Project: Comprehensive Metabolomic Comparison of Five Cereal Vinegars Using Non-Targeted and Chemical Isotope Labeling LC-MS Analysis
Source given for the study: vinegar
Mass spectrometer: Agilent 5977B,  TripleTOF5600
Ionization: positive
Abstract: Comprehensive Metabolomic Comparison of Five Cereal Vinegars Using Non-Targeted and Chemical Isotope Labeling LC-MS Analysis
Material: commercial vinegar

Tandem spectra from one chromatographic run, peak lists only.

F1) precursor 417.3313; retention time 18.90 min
strong (>30%): 167.0748 417.3291 399.3168 363.2936 345.2944 274.2183
medium (5-30%): 240.1533 257.2004 72.0851 257.1791 329.1692 257.1924 399.3435 381.3097

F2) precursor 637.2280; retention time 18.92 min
strong (>30%): 637.2282
medium (5-30%): 441.1397 442.1348
weak (<5%): 440.1192 440.1458

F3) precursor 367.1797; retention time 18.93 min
strong (>30%): 211.0624 367.1774 331.1600 225.0810
medium (5-30%): 331.1344 251.0890 163.0456 349.1466 167.0388 223.0677 181.0417
weak (<5%): 124.9941 91.0515 297.1037

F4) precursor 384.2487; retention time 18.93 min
strong (>30%): 86.0971 160.1363 197.1277 84.0476
medium (5-30%): 129.0688 227.0288 228.0464 366.1532 348.1237 197.1158

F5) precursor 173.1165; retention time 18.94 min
strong (>30%): 90.9034
medium (5-30%): 88.0138 55.9390 67.0550 131.9201 131.9355 158.0565
weak (<5%): 76.0188 71.0588 62.9829

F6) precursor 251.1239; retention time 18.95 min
strong (>30%): 235.1046 181.0588 159.0050
medium (5-30%): 71.9566 98.9751 56.9638 68.9679 56.9691 98.9827 79.0587 59.0506
weak (<5%): 211.0623 195.0733 81.0722

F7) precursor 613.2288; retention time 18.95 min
strong (>30%): 417.1619 613.2302 358.0790 385.1222 181.0479 281.0432 356.0687
medium (5-30%): 357.0651 167.0634 270.0007 563.2065 284.0453 267.9991 148.0529

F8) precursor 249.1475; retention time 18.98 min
strong (>30%): 249.1471
medium (5-30%): 129.0660 91.0529 90.9021 143.0074
weak (<5%): 105.0716

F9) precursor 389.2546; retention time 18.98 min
strong (>30%): 356.0705 267.9994 267.0025 251.9733 73.0486 372.1063 109.0651
medium (5-30%): 129.0548 109.0955 173.1311 356.0867 267.9856 265.0443 251.9553

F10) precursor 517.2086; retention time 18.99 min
strong (>30%): 349.1471 267.0671 211.0399 367.1618 367.1422
medium (5-30%): 220.0555 215.0474

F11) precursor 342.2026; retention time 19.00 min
strong (>30%): 183.1152 115.0504 307.1844
medium (5-30%): 296.1922 225.1519 99.0568 146.0637 157.0960
weak (<5%): 69.0751

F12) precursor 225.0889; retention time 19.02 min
strong (>30%): 193.0002 209.0331
medium (5-30%): 177.9799 209.0169 166.9810 105.0311 178.9837 77.0412 120.9958 164.9719 182.9782 81.0698 179.0838
weak (<5%): 161.1112

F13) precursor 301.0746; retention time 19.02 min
strong (>30%): 145.0959 81.0691 283.1995 86.0959 285.0518
medium (5-30%): 71.9549

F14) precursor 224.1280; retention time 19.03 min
strong (>30%): 208.0330 192.0029
medium (5-30%): 163.9711 165.9866 119.9992 179.9668 115.0032 164.9872 73.0472 136.1152 75.0283 108.0500 51.9400 134.0098

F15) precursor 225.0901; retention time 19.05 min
strong (>30%): 209.0352 192.9975 166.9834
medium (5-30%): 177.9806 152.0631 207.1452 181.0712 178.0762 77.0414 128.0602 55.9327
weak (<5%): 189.0254 135.0089 115.0577

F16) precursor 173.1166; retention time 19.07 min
strong (>30%): 90.9028 158.0624 131.9290
medium (5-30%): 62.9839 76.0228 70.0574 72.9904 71.0585 51.9425 88.0123
weak (<5%): 129.0394 69.0435

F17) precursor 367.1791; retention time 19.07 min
strong (>30%): 251.0985 331.1615 211.0624 349.1758
medium (5-30%): 261.0797 195.0647 193.0511 249.0738 207.0711 224.0670 211.0433 223.1001 169.0571 237.0912

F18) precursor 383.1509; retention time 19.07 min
strong (>30%): 267.0678 347.1299
medium (5-30%): 383.1500 227.0360 365.1521 211.0414 249.0591 247.1186 239.0685 126.9864 140.9619 234.1133 278.0715 237.0179

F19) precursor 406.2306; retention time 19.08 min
strong (>30%): 135.0865 207.0305
medium (5-30%): 223.0710

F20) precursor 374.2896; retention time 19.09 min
strong (>30%): 253.9651 269.9831 268.0111 151.0773 251.9576 73.0509 270.0036 186.0742 269.9920
medium (5-30%): 109.1037 358.0701 267.9993 225.0991 216.1591

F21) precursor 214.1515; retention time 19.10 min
strong (>30%): 95.0867 67.0567 55.0566 90.8994
medium (5-30%): 71.9530 69.0676 183.0402 79.0533 168.0979 161.1308 90.8953 77.0374 115.0509 109.0991

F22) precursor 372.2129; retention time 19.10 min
strong (>30%): 268.0002 251.9747 267.0004 73.0494 356.0698
medium (5-30%): 74.0491 356.0863 266.0201 250.9678 282.0605 281.0493 282.0431 223.9367 179.9617

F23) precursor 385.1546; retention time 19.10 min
strong (>30%): 129.0579 199.0295 367.1952 155.0052 98.9796
medium (5-30%): 185.0082 139.0088

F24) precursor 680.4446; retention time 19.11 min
strong (>30%): 351.2166 352.2131
medium (5-30%): 380.1613

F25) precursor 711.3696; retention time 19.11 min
strong (>30%): 383.1485 267.0683
medium (5-30%): 347.1377 711.3665 383.1715 351.2001
weak (<5%): 367.1614

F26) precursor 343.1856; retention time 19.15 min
strong (>30%): 343.1823
medium (5-30%): 135.0795 53.0407
weak (<5%): 184.0536 149.0252

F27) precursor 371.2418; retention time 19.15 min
strong (>30%): 266.9984 250.9697 355.0681
medium (5-30%): 73.0475 248.9881 281.0537 265.0203 207.0301 178.9650 268.9706 129.0550 222.9283 101.0591
weak (<5%): 285.0049

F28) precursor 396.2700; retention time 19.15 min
strong (>30%): 396.2728
weak (<5%): 221.9638

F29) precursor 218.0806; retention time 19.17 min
strong (>30%): 200.1260
medium (5-30%): 84.0820 128.1101 156.0992 152.1119
weak (<5%): 110.0976 70.0687 130.9987 72.0823 200.1481

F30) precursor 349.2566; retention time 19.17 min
strong (>30%): 234.1150 233.1061 120.0826
medium (5-30%): 235.1186 295.2212 295.2293 119.0896 86.0978 235.0504
weak (<5%): 141.1251 139.1071
